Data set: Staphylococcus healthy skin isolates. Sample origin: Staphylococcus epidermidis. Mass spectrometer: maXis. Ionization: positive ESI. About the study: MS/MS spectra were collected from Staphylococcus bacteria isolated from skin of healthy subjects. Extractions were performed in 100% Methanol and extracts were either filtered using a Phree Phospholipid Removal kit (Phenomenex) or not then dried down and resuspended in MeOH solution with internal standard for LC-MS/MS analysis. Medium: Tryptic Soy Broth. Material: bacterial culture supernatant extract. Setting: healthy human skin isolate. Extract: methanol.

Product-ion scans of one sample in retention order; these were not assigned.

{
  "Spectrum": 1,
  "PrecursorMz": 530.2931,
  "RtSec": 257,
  "data": {"183.152": 23, "228.122": 24, "229.155": 97, "230.164": 46, "264.158": 27, "265.166": 28, "271.146": 36, "284.127": 22, "299.139": 39, "318.158": 24, "319.119": 22, "346.129": 26, "367.167": 21, "412.233": 24, "502.276": 23, "509.182": 26, "527.249": 23, "530.300": 100}
}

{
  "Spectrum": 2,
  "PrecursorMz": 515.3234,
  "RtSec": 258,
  "data": {"98.100": 18, "116.072": 56, "156.057": 20, "160.115": 31, "174.125": 35, "199.146": 61, "215.141": 100, "227.102": 32, "229.154": 55, "245.111": 81, "248.128": 21, "273.193": 66, "284.139": 23, "293.099": 17, "301.195": 72, "343.173": 28, "374.199": 18, "515.320": 53}
}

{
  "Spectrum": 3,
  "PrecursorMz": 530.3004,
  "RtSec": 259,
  "data": {"183.100": 18, "184.100": 15, "185.043": 20, "211.146": 31, "229.098": 20, "229.158": 88, "244.128": 25, "248.140": 20, "255.113": 20, "259.114": 16, "275.097": 20, "289.116": 18, "334.269": 18, "345.188": 19, "349.193": 18, "398.183": 17, "439.751": 17, "530.297": 100}
}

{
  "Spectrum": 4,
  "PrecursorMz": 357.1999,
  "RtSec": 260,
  "data": {"86.092": 30, "132.096": 15, "167.111": 13, "179.058": 51, "181.058": 19, "191.054": 20, "211.134": 15, "211.169": 16, "229.155": 100, "230.159": 40, "247.094": 15, "247.120": 88, "248.121": 38, "260.089": 19, "275.115": 89, "277.116": 13, "330.127": 15, "355.266": 16}
}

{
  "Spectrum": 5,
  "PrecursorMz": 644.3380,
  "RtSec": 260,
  "data": {"227.106": 13, "228.122": 13, "229.114": 16, "229.157": 100, "230.117": 13, "230.161": 15, "255.114": 36, "283.111": 49, "284.113": 16, "340.178": 19, "344.181": 18, "345.180": 14, "360.198": 25, "380.170": 28, "493.252": 25, "494.248": 23, "625.343": 16, "644.344": 26}
}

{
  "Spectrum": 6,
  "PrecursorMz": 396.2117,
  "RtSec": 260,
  "data": {"86.099": 12, "106.041": 12, "223.148": 7, "229.155": 100, "231.120": 12, "258.063": 27, "278.112": 8, "286.184": 8, "288.227": 8, "297.186": 9, "305.101": 10, "308.203": 8, "325.143": 53, "326.154": 11, "351.110": 9, "353.134": 38, "354.142": 8, "377.298": 10}
}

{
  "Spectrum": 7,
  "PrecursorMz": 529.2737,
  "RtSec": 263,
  "data": {"110.072": 14, "116.071": 15, "120.084": 17, "197.063": 13, "211.144": 14, "217.135": 13, "229.153": 100, "242.038": 16, "244.125": 13, "245.168": 14, "255.093": 14, "263.042": 15, "273.132": 17, "301.141": 22, "302.162": 16, "341.258": 13, "382.100": 14, "483.342": 19}
}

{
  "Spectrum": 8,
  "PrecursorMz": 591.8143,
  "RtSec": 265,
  "data": {"86.098": 8, "217.126": 6, "224.081": 5, "225.169": 5, "229.107": 6, "229.133": 13, "229.157": 15, "231.130": 5, "245.112": 100, "246.107": 12, "246.120": 11, "281.128": 5, "342.190": 6, "353.132": 7, "358.207": 7, "366.170": 8, "455.274": 15, "583.329": 15}
}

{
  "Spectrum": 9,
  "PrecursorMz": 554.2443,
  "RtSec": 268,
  "data": {"86.094": 6, "111.090": 6, "116.067": 15, "120.076": 7, "171.135": 7, "195.052": 5, "213.066": 8, "217.129": 7, "229.159": 6, "230.113": 6, "264.112": 34, "292.109": 100, "293.101": 14, "324.071": 5, "326.205": 13, "340.192": 6, "360.193": 11, "537.347": 6}
}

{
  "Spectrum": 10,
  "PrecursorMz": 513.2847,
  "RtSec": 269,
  "data": {"116.071": 22, "171.149": 34, "199.140": 31, "200.147": 32, "223.098": 28, "229.153": 62, "245.116": 100, "246.106": 25, "254.118": 28, "269.122": 27, "295.157": 27, "296.162": 24, "299.117": 38, "338.247": 25, "342.175": 49, "358.219": 27, "441.227": 22, "513.289": 35}
}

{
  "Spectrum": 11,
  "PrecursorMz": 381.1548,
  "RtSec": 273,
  "data": {"105.030": 21, "109.037": 10, "118.089": 8, "176.061": 7, "184.164": 8, "186.101": 7, "190.950": 10, "218.148": 7, "227.103": 7, "229.162": 11, "242.122": 7, "252.080": 12, "273.129": 19, "298.075": 8, "323.130": 7, "339.125": 7, "344.184": 11, "381.155": 100}
}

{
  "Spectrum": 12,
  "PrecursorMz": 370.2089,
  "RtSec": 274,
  "data": {"116.067": 11, "130.049": 13, "132.105": 14, "178.022": 11, "181.098": 13, "195.156": 14, "229.106": 14, "229.156": 38, "230.157": 14, "253.164": 10, "273.133": 100, "287.051": 9, "301.132": 55, "302.135": 22, "305.038": 17, "305.133": 11, "335.282": 9, "368.215": 10}
}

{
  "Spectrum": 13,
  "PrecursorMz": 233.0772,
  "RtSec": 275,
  "data": {"82.009": 7, "99.117": 24, "120.082": 23, "132.902": 7, "161.130": 19, "164.035": 19, "174.041": 18, "184.076": 8, "214.091": 23, "233.076": 100}
}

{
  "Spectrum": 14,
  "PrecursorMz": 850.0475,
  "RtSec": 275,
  "data": {"217.088": 20, "229.151": 27, "229.913": 26, "233.127": 20, "263.070": 21, "304.102": 27, "320.153": 29, "327.208": 22, "337.941": 31, "355.161": 23, "403.154": 20, "415.157": 21, "543.955": 32, "675.984": 23, "740.858": 24, "807.994": 100, "809.004": 26, "809.042": 22}
}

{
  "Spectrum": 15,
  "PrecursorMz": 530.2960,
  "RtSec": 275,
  "data": {"171.146": 23, "172.151": 20, "183.148": 20, "217.132": 21, "227.121": 21, "229.155": 100, "230.129": 31, "244.125": 23, "245.190": 23, "247.100": 24, "250.120": 26, "302.146": 29, "341.209": 23, "345.177": 20, "348.257": 20, "372.203": 22, "374.204": 19, "530.303": 28}
}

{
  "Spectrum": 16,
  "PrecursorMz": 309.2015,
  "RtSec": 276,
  "data": {"98.092": 49, "108.882": 38, "184.091": 36, "184.929": 25, "219.090": 36, "234.122": 32, "237.100": 28, "244.156": 28, "261.123": 19, "266.173": 29, "271.127": 19, "286.073": 27, "293.231": 30, "307.137": 29, "307.184": 27, "309.203": 100}
}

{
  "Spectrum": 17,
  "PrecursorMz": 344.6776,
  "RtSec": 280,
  "data": {"86.099": 20, "99.081": 14, "105.014": 15, "110.073": 13, "116.070": 100, "132.098": 14, "181.138": 12, "184.147": 15, "222.068": 39, "229.156": 14, "240.078": 82, "250.010": 13, "250.060": 12, "268.074": 35, "279.090": 16, "327.258": 13, "335.146": 94, "336.153": 27}
}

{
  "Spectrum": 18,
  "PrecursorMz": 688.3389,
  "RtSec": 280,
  "data": {"183.147": 34, "211.137": 19, "229.153": 24, "240.073": 28, "268.071": 27, "304.065": 15, "326.209": 67, "327.201": 23, "335.150": 100, "336.151": 40, "363.148": 28, "400.002": 15, "427.246": 16, "460.199": 26, "554.287": 15, "573.291": 38, "574.276": 20, "662.321": 15}
}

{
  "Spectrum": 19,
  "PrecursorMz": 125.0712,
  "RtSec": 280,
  "data": {"96.056": 23, "97.075": 22, "120.981": 22, "125.071": 100}
}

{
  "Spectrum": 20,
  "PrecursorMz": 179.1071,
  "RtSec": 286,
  "data": {"110.070": 9, "133.061": 8, "140.065": 10, "148.053": 11, "154.940": 10, "179.107": 100}
}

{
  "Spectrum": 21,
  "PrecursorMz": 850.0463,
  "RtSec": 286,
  "data": {"166.965": 19, "215.148": 17, "251.082": 20, "261.086": 21, "263.138": 19, "278.105": 19, "371.989": 16, "435.129": 19, "506.873": 19, "530.125": 22, "577.847": 24, "622.182": 18, "635.970": 17, "717.361": 18, "808.000": 100, "809.019": 21, "846.439": 16, "850.040": 43}
}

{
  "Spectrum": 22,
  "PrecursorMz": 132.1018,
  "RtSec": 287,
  "data": {"85.916": 8, "86.098": 36, "87.103": 13, "132.104": 100}
}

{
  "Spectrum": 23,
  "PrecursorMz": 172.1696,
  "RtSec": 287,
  "data": {"125.065": 15, "125.096": 23, "128.107": 10, "134.145": 5, "149.927": 3, "172.167": 100}
}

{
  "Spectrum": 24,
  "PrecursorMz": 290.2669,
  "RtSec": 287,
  "data": {"110.072": 57, "116.066": 100, "161.894": 20, "178.137": 65, "184.774": 20, "197.142": 47, "211.001": 27, "229.174": 51, "236.207": 73, "246.221": 55, "251.160": 12, "263.135": 57}
}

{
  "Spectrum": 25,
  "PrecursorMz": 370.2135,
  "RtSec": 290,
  "data": {"132.086": 8, "175.054": 8, "183.151": 19, "206.059": 16, "211.115": 9, "211.141": 29, "229.150": 100, "230.159": 33, "231.123": 12, "273.100": 10, "273.131": 51, "274.135": 13, "301.130": 24, "302.136": 13, "328.152": 9, "333.094": 9, "342.094": 9, "348.103": 9}
}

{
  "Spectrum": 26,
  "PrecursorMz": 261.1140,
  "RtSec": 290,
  "data": {"97.068": 15, "119.087": 14, "199.153": 18, "219.103": 23, "221.008": 11, "223.767": 8, "224.894": 18, "225.098": 11, "261.117": 100}
}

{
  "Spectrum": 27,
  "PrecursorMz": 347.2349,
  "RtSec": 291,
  "data": {"120.073": 9, "121.062": 10, "200.164": 100, "201.168": 7, "213.065": 6, "229.132": 5, "231.066": 8, "250.099": 6, "253.214": 8, "287.191": 8, "293.040": 6, "307.038": 11, "322.850": 6, "326.083": 4, "331.195": 6, "347.233": 25}
}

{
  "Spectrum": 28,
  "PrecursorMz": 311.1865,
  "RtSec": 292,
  "data": {"181.028": 11, "181.120": 13, "191.121": 8, "195.110": 12, "209.095": 7, "209.117": 27, "210.132": 7, "211.870": 7, "213.121": 7, "219.100": 8, "237.108": 29, "238.119": 21, "255.115": 29, "275.188": 8, "277.177": 7, "293.165": 17, "293.208": 9, "311.190": 100}
}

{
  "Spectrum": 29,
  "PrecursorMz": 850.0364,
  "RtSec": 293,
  "data": {"102.058": 16, "131.050": 22, "147.060": 18, "160.092": 17, "169.129": 17, "199.109": 18, "216.103": 21, "240.125": 14, "372.910": 18, "400.139": 15, "414.262": 14, "451.942": 15, "487.190": 22, "530.214": 16, "787.039": 14, "807.992": 100, "809.007": 18, "850.045": 23}
}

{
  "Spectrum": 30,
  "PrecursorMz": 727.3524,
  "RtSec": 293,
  "data": {"118.090": 12, "200.141": 10, "211.143": 34, "261.074": 16, "262.069": 21, "307.083": 26, "308.086": 10, "326.209": 100, "368.105": 10, "374.159": 70, "375.160": 19, "402.097": 11, "402.156": 50, "403.163": 17, "584.295": 12, "612.281": 35, "689.223": 10, "727.358": 51}
}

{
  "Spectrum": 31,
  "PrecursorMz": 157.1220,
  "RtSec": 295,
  "data": {"103.054": 54, "125.003": 68, "151.975": 49, "157.121": 100}
}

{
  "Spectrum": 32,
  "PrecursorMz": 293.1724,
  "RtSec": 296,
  "data": {"167.003": 15, "190.967": 15, "228.090": 23, "235.141": 8, "237.122": 18, "290.125": 12, "291.097": 24, "293.172": 100}
}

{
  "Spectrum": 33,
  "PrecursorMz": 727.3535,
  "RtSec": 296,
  "data": {"116.070": 37, "183.125": 23, "183.150": 34, "210.094": 18, "211.146": 57, "229.148": 15, "261.075": 34, "279.090": 19, "282.034": 16, "307.082": 28, "326.202": 83, "374.156": 100, "375.161": 39, "380.139": 17, "402.156": 49, "467.671": 17, "612.275": 34, "613.287": 17}
}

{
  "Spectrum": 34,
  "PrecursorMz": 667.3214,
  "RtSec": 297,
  "data": {"167.059": 3, "195.056": 3, "213.065": 3, "264.111": 42, "265.117": 8, "292.107": 100, "293.111": 18}
}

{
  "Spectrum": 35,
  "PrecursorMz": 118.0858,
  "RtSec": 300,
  "data": {"91.039": 10, "118.086": 100}
}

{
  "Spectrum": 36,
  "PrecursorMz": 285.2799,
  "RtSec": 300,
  "data": {"107.051": 21, "145.121": 23, "221.989": 14, "244.123": 15, "249.188": 15, "285.283": 100}
}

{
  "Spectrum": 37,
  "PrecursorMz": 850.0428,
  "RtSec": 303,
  "data": {"203.105": 19, "229.918": 19, "237.098": 16, "238.032": 16, "240.134": 16, "280.167": 15, "292.925": 20, "452.952": 14, "516.302": 15, "558.281": 16, "583.937": 14, "598.940": 19, "644.009": 14, "794.162": 17, "808.007": 100, "808.076": 19, "809.022": 24, "850.049": 38}
}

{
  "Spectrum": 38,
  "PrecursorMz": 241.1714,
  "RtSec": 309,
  "data": {"109.096": 15, "115.112": 13, "123.114": 16, "167.110": 16, "196.106": 13, "209.811": 5, "241.168": 100}
}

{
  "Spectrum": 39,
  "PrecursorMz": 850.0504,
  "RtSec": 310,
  "data": {"203.107": 16, "223.113": 27, "227.110": 26, "361.129": 18, "365.915": 20, "411.122": 16, "431.944": 17, "454.789": 19, "476.213": 22, "482.344": 23, "563.976": 21, "693.981": 17, "718.912": 20, "807.930": 25, "807.982": 100, "808.968": 25, "809.015": 22, "850.039": 21}
}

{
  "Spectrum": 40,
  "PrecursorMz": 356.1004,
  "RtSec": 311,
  "data": {"111.112": 17, "112.105": 10, "118.087": 17, "124.088": 13, "137.118": 9, "229.064": 11, "230.066": 10, "232.059": 16, "282.040": 9, "282.091": 23, "283.079": 8, "301.141": 11, "310.100": 100, "311.094": 13, "313.991": 11, "328.099": 38, "331.314": 10, "338.094": 9}
}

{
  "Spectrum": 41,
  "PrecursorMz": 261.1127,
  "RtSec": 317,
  "data": {"136.930": 23, "155.145": 14, "187.986": 14, "209.029": 12, "219.117": 10, "240.170": 20, "243.180": 15, "257.084": 20, "261.111": 100}
}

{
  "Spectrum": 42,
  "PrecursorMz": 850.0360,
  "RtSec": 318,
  "data": {"134.043": 16, "312.779": 18, "328.972": 19, "369.925": 17, "385.867": 16, "437.195": 100, "438.145": 17, "461.242": 20, "524.958": 24, "553.989": 20, "596.991": 17, "655.973": 30, "695.978": 19, "793.427": 16, "807.982": 85, "809.001": 24, "848.014": 19, "850.046": 53}
}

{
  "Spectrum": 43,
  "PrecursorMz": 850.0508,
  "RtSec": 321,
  "data": {"160.988": 22, "169.140": 18, "228.934": 19, "230.110": 22, "263.121": 26, "287.174": 20, "302.137": 23, "320.845": 33, "414.811": 20, "476.717": 19, "477.238": 18, "545.990": 19, "563.992": 20, "655.979": 20, "741.450": 24, "808.002": 100, "808.982": 21, "850.044": 76}
}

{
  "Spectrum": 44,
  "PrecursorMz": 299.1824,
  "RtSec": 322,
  "data": {"82.947": 14, "120.083": 14, "184.047": 14, "186.150": 10, "191.143": 13, "242.982": 6, "252.192": 9, "253.178": 35, "254.180": 8, "257.248": 29, "258.247": 9, "263.201": 8, "275.262": 17, "279.235": 14, "297.144": 11, "297.206": 8, "297.243": 7, "299.180": 100}
}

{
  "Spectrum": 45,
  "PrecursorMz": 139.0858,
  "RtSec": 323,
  "data": {"91.046": 14, "109.064": 13, "121.057": 5, "139.085": 100}
}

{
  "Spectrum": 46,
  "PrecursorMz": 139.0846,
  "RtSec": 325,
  "data": {"121.080": 22, "139.084": 100}
}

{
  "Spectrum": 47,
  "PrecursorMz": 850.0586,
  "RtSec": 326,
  "data": {"191.070": 14, "245.111": 29, "248.896": 25, "319.937": 13, "353.809": 22, "377.040": 13, "430.214": 13, "446.878": 12, "451.957": 12, "454.948": 18, "523.952": 36, "563.971": 20, "583.708": 17, "654.972": 14, "807.920": 12, "807.998": 100, "809.035": 12, "850.062": 16}
}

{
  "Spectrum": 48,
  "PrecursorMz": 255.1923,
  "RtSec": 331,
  "data": {"89.061": 4, "146.890": 3, "164.929": 2, "193.195": 2, "197.105": 4, "197.126": 6, "213.220": 3, "221.112": 2, "223.049": 4, "236.032": 2, "236.881": 2, "237.171": 3, "238.190": 2, "255.192": 100}
}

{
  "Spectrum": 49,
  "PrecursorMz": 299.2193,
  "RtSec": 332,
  "data": {"95.083": 45, "97.096": 71, "149.057": 83, "257.253": 100, "261.983": 20, "273.977": 50, "280.251": 16, "281.213": 40, "297.245": 54}
}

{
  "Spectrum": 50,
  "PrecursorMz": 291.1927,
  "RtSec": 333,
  "data": {"82.029": 11, "203.104": 3, "208.949": 7, "227.171": 5, "229.946": 7, "249.155": 6, "262.171": 8, "273.102": 8, "289.097": 6, "289.159": 7, "291.190": 100}
}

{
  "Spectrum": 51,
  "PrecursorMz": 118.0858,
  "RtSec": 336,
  "data": {"93.483": 3, "118.086": 100}
}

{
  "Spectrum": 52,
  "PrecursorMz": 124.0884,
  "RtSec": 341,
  "data": {"123.044": 11, "123.066": 24, "123.098": 14, "123.117": 24, "123.947": 9, "124.087": 100}
}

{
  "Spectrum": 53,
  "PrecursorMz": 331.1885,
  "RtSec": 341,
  "data": {"225.093": 8, "237.163": 9, "239.236": 7, "243.137": 14, "245.093": 7, "276.145": 11, "277.220": 8, "283.043": 9, "286.957": 13, "302.180": 9, "315.218": 8, "331.191": 100}
}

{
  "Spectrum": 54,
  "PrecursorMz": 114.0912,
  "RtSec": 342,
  "data": {"90.949": 11, "114.090": 100}
}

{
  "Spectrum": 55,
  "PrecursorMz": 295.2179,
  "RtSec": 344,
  "data": {"163.077": 7, "165.049": 53, "166.129": 18, "179.101": 15, "193.123": 23, "221.058": 17, "221.111": 100, "222.117": 54, "231.199": 23, "243.175": 31, "249.228": 12, "277.179": 65, "277.220": 48, "278.154": 22, "289.079": 19}
}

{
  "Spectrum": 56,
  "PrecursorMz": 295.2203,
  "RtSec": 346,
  "data": {"163.158": 10, "209.121": 13, "221.112": 55, "235.119": 16, "237.104": 14, "250.190": 21, "277.171": 23, "277.224": 27, "279.228": 18, "283.734": 23, "285.116": 14, "295.219": 100}
}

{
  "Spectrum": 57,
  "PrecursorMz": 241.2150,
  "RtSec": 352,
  "data": {"95.084": 17, "109.088": 5, "181.089": 24, "205.177": 14, "214.101": 17, "221.002": 16, "225.123": 24, "241.212": 100}
}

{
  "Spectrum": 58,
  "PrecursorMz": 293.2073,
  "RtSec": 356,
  "data": {"123.980": 3, "231.987": 11, "235.132": 7, "276.215": 12, "293.205": 100}
}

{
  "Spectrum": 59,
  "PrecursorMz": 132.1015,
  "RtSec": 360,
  "data": {"121.962": 9, "132.101": 100}
}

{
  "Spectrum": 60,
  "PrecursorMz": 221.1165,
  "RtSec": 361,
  "data": {"89.064": 61, "161.095": 100, "162.106": 61, "166.056": 61, "193.126": 49, "202.020": 47, "203.101": 78}
}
